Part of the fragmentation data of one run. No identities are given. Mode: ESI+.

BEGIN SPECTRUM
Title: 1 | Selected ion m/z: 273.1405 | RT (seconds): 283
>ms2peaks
(113.9864,218)
(129.0536,182)
(145.0670,189)
(194.0896,175)
(235.1274,177)
(244.1305,211)
(250.9382,185)
(258.0624,185)
(270.0945,187)
(271.1885,999)
END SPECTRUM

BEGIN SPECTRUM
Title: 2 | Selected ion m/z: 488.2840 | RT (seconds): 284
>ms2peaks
(183.1334,606)
(227.1418,680)
(319.9009,595)
(328.7461,701)
(332.9052,606)
(394.9051,606)
(413.2573,903)
(414.2762,956)
(470.2873,999)
(471.2880,585)
END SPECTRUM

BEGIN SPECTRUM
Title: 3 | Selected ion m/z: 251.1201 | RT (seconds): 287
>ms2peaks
(98.9627,144)
(121.0278,999)
(122.0328,169)
(128.0450,196)
(131.0850,175)
(149.0621,178)
(155.0040,169)
(175.9158,147)
(189.1229,153)
(248.1309,171)
END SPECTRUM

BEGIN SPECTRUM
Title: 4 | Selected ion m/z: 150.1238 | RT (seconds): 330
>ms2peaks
(103.0544,61)
(106.0628,50)
(107.0734,59)
(119.0693,66)
(120.0805,272)
(134.0962,628)
(135.1046,999)
(136.1077,348)
(150.1270,166)
END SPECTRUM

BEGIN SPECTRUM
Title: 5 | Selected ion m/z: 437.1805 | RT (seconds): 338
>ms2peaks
(207.1358,517)
(225.0894,517)
(254.9355,446)
(298.8661,500)
(303.1205,999)
(309.1541,473)
(322.1438,428)
(348.2340,624)
(391.2475,428)
(393.1906,482)
END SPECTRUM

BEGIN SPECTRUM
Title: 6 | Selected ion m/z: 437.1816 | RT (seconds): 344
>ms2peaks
(179.0412,710)
(207.0955,734)
(213.1069,650)
(215.1133,734)
(220.9463,674)
(286.1873,999)
(291.2155,758)
(303.1169,746)
(324.8997,819)
(377.2743,783)
END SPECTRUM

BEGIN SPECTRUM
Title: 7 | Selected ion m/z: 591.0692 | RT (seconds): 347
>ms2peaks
(116.0533,410)
(297.9687,103)
(299.9640,46)
(327.0077,999)
(328.0073,213)
(329.0051,422)
(330.0100,41)
(330.9889,65)
(358.9805,41)
END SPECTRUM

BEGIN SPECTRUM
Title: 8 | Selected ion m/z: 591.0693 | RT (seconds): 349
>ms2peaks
(116.0529,467)
(118.0531,173)
(189.0815,127)
(263.1314,140)
(287.0566,138)
(297.9705,142)
(327.0080,999)
(328.0209,199)
(329.0078,532)
(544.8020,138)
END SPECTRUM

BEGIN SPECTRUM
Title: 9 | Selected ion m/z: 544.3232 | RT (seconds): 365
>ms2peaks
(104.1082,454)
(105.1152,107)
(125.0004,122)
(163.0160,126)
(184.0715,999)
(185.0721,158)
(258.1099,141)
(324.9070,164)
(395.9733,158)
(526.3094,147)
END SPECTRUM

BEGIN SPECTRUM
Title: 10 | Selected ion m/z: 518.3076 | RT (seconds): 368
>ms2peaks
(146.9818,639)
(193.0813,193)
(226.9561,156)
(251.1237,165)
(277.1329,170)
(311.2638,165)
(313.2742,999)
(314.2755,243)
(459.2549,474)
(460.2525,251)
END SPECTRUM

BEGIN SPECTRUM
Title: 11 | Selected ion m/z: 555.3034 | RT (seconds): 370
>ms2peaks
(177.0279,56)
(233.0909,198)
(289.1541,999)
(290.1579,149)
(307.1647,91)
END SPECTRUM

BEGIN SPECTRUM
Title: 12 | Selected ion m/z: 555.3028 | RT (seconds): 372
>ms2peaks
(233.0918,258)
(289.1535,999)
(290.1566,229)
(291.1588,46)
(307.1643,160)
END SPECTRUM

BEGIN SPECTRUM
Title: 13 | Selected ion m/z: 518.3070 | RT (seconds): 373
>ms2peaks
(104.1087,363)
(105.1107,67)
(146.9827,263)
(313.2740,117)
(314.2782,85)
(415.2286,52)
(430.3713,42)
(459.2481,999)
(460.2494,334)
(461.2519,85)
END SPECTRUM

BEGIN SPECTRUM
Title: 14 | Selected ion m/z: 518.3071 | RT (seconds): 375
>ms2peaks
(104.1072,730)
(146.9816,283)
(251.0833,96)
(313.2739,187)
(416.2294,86)
(441.2438,103)
(459.2486,999)
(460.2529,368)
(500.2761,85)
(518.3119,98)
END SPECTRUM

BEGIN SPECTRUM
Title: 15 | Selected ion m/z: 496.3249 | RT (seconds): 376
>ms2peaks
(104.1052,390)
(124.9986,169)
(184.0737,999)
(185.0773,127)
(206.9612,78)
(258.1087,117)
(313.2749,113)
(419.2599,78)
(435.7385,83)
(478.3293,86)
END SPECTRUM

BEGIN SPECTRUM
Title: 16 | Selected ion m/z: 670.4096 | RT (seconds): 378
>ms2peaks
(184.0740,999)
(185.0763,182)
(187.0838,51)
(253.1506,51)
(402.8903,58)
(408.1965,57)
(440.8756,53)
(483.3753,70)
(531.9014,52)
(653.4348,66)
END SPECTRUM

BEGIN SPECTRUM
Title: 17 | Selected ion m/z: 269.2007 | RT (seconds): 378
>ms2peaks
(97.9889,197)
(98.9071,197)
(98.9854,999)
(133.9692,142)
(163.0289,160)
(168.9360,133)
(175.1035,179)
(205.0245,206)
(213.9360,179)
(234.0811,197)
END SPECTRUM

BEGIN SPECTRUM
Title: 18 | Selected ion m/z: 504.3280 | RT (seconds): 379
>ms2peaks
(104.1064,230)
(146.9804,106)
(445.2676,999)
(446.2697,268)
(447.2708,61)
END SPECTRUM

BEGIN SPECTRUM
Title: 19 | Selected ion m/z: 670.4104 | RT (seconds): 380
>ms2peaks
(104.1301,237)
(184.0759,999)
(333.1340,237)
(338.9199,196)
(347.2098,264)
(446.8251,216)
(482.3622,213)
(501.8169,230)
(504.3456,244)
(584.3232,233)
END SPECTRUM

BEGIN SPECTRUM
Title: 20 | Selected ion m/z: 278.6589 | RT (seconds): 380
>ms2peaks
(104.1069,999)
(112.9897,728)
(148.0325,311)
(162.9420,298)
(184.0764,502)
(188.9750,280)
(192.9582,502)
(226.0136,391)
(254.9990,395)
(256.0074,280)
END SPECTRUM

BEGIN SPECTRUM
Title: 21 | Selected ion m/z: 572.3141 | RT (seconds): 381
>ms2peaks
(104.1067,336)
(228.9635,62)
(310.9166,56)
(423.2240,97)
(445.2674,999)
(446.2729,165)
(447.2706,63)
(494.2754,52)
(504.3416,325)
(505.3477,97)
END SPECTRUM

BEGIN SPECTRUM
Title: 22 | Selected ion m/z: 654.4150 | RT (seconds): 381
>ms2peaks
(126.0864,74)
(184.0732,999)
(185.0731,137)
(502.1556,74)
(568.3042,106)
(607.2844,74)
(613.4203,73)
(618.4150,162)
(620.4165,99)
(636.3083,78)
END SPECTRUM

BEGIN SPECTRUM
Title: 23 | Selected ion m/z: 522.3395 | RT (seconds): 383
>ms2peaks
(95.0115,75)
(104.1074,333)
(105.1087,68)
(125.0019,116)
(184.0737,999)
(185.0778,102)
(339.2912,89)
(462.2556,97)
(504.3399,90)
(505.3480,152)
END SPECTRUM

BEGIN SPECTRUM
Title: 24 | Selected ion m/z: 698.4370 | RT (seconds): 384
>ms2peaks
(125.0025,218)
(184.0733,999)
(288.9144,143)
(324.0320,166)
(445.2681,204)
(455.2307,181)
(473.1786,157)
(485.2466,169)
(642.8654,134)
(680.4490,250)
END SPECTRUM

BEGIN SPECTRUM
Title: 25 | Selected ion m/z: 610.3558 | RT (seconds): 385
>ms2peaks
(123.0787,142)
(143.0125,123)
(184.0734,999)
(185.0746,140)
(193.0757,128)
(279.2339,128)
(287.9709,133)
(318.8831,118)
(408.8353,137)
(610.3625,125)
END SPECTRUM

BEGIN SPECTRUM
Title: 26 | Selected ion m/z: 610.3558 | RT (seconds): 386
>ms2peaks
(104.1036,195)
(158.9639,117)
(184.0727,999)
(185.0783,162)
(186.0833,152)
(273.1519,108)
(285.1817,122)
(334.8832,125)
(404.9193,106)
(602.3164,108)
END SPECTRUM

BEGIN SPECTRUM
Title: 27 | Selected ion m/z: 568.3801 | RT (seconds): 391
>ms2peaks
(104.1067,398)
(184.0724,999)
(210.9251,195)
(253.1370,166)
(334.8798,164)
(362.3151,178)
(409.2829,181)
(435.2400,158)
(492.1761,172)
(551.3159,172)
END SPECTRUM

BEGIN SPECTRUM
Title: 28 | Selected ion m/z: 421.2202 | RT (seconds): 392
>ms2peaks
(71.8868,214)
(141.0882,201)
(146.9814,740)
(188.0105,179)
(203.0442,306)
(221.0528,383)
(223.0548,191)
(321.1445,999)
(347.2284,195)
(405.2947,175)
END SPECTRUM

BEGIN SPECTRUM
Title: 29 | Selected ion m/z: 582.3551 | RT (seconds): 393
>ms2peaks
(86.1021,147)
(150.1247,111)
(161.0201,137)
(184.0732,999)
(201.1392,166)
(217.0326,109)
(325.8299,123)
(333.1668,128)
(447.1576,104)
(519.3181,104)
END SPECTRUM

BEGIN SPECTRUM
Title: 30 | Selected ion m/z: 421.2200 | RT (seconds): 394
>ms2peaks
(124.0434,173)
(139.0753,247)
(146.9811,953)
(147.0109,198)
(203.0368,306)
(221.0563,631)
(247.0721,195)
(321.1446,999)
(363.2854,198)
(419.2563,198)
END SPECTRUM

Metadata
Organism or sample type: Acropora yongei
Mass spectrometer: maXis
Preparation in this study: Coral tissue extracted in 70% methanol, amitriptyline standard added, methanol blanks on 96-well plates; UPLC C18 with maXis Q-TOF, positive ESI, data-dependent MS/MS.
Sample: material: coral tissue extract; method: C18 UPLC, positive ESI, maXis Q-TOF; extract: 70% methanol
Study: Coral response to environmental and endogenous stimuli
